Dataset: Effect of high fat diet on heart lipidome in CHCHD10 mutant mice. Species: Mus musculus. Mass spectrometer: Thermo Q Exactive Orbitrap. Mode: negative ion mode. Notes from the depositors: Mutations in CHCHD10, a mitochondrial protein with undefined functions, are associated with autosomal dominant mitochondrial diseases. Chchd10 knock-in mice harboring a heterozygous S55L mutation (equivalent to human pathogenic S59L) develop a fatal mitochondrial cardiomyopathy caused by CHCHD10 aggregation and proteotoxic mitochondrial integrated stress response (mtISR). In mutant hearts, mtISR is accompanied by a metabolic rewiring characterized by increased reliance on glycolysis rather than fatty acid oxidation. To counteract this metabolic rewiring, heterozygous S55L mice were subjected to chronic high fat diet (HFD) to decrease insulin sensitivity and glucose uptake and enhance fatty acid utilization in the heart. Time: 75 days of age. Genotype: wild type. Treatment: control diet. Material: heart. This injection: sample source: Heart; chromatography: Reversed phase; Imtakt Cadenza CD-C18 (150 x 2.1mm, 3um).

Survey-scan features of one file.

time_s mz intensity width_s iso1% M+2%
119 535.9079 2.1e5 3 - -
119 444.8720 2.1e5 5 - -
119 688.8506 2.1e5 5 - -
119 251.9893 2.1e5 8 - -
119 382.1007 2.1e5 12 - -
119 488.0029 2.1e5 5 - -
119 477.9949 2.0e5 5 - -
119 290.0108 2.0e5 8 - -
119 652.1033 2.0e5 5 - -
119 476.0061 1.9e5 5 - -
119 415.0255 1.9e5 6 - -
119 528.9430 1.9e5 5 - -
119 328.9629 1.9e5 5 - -
119 477.0580 1.9e5 9 - -
119 424.0560 1.9e5 7 - -
119 527.0881 1.9e5 5 - -
119 607.9533 1.9e5 6 - -
119 422.9535 1.8e5 7 - -
119 208.9855 1.8e5 13 - -
119 620.9739 1.8e5 3 - -
119 538.8625 1.7e5 7 - -
119 345.0974 1.7e5 7 - -
119 462.0585 1.7e5 5 - -
119 634.9573 1.7e5 6 - -
119 222.0983 1.7e5 5 - -
119 468.1396 1.7e5 8 - -
119 338.9914 1.7e5 5 - -
119 403.0470 1.6e5 7 - -
119 436.8408 1.6e5 5 - -
119 225.0617 1.5e5 12 - -
119 228.0642 1.5e5 20 - -
119 617.9996 1.5e5 6 - -
119 497.9886 1.5e5 5 - -
119 290.0342 1.5e5 6 - -
119 519.9339 1.5e5 6 - -
119 656.9018 1.4e5 6 - -
119 376.0084 1.4e5 8 - -
119 381.9651 1.4e5 6 - -
119 267.0063 1.3e5 5 - -
119 430.8953 1.3e5 5 - -
119 348.9701 1.3e5 6 - -
119 314.0969 1.1e5 7 - -
119 617.8721 7.3e4 6 - -
119 315.0812 6.6e4 9 - -
120 505.1067 6.4e5 6 - -
120 543.0623 5.8e5 6 - -
120 593.0149 5.6e5 6 - -
120 347.1129 5.5e5 6 - -
120 341.0059 5.4e5 7 - -
120 577.0406 4.8e5 6 - -
120 699.9787 4.6e5 6 - -
120 411.9927 4.5e5 6 - -
120 452.1376 4.5e5 7 - -
120 509.0263 4.3e5 9 31 -
120 662.0231 4.2e5 6 - -
120 668.0777 4.1e5 6 - -
120 454.9009 3.9e5 6 - -
120 306.0766 3.8e5 17 - -
120 635.0246 3.8e5 7 - -
120 410.1273 3.5e5 7 - -
120 305.0472 3.5e5 7 - -
120 533.9106 3.5e5 7 - -
120 737.9346 3.4e5 6 - -
120 624.0671 3.4e5 5 - -
120 413.1429 3.4e5 7 - -
120 603.0002 3.4e5 6 - -
120 376.9944 3.4e5 6 - -
120 581.0184 3.3e5 6 - -
120 285.1127 3.3e5 6 - -
120 569.9080 3.3e5 6 - -
120 471.9871 3.2e5 7 - -
120 684.0048 3.2e5 7 - -
120 514.0050 3.2e5 6 - -
120 258.0750 3.2e5 7 - -
120 543.0160 3.1e5 5 - -
120 325.0321 3.1e5 7 - -
120 690.0596 3.0e5 5 - -
120 775.8903 2.9e5 6 - -
120 824.9925 2.8e5 3 - -
120 451.0986 2.8e5 7 - -
120 755.9850 2.8e5 3 - -
120 370.9396 2.8e5 7 - -
120 471.0034 2.7e5 7 - -
120 330.0701 2.6e5 7 - -
120 343.0035 2.5e5 7 - -
120 793.0915 2.4e5 3 - -
120 243.9662 2.4e5 10 - -
120 503.9763 2.4e5 5 - -
120 862.9487 2.4e5 6 - -
120 585.8818 2.3e5 7 - -
120 531.9514 2.3e5 5 - -
120 362.1206 2.1e5 6 - -
120 434.9962 2.0e5 6 - -
120 290.9716 1.9e5 5 - -
120 396.0187 1.9e5 6 - -
120 599.0699 1.8e5 6 - -
120 273.1457 1.7e5 9 - -
120 414.9602 1.7e5 7 - -
120 853.0294 1.6e5 5 - -
120 354.0268 1.6e5 8 - -
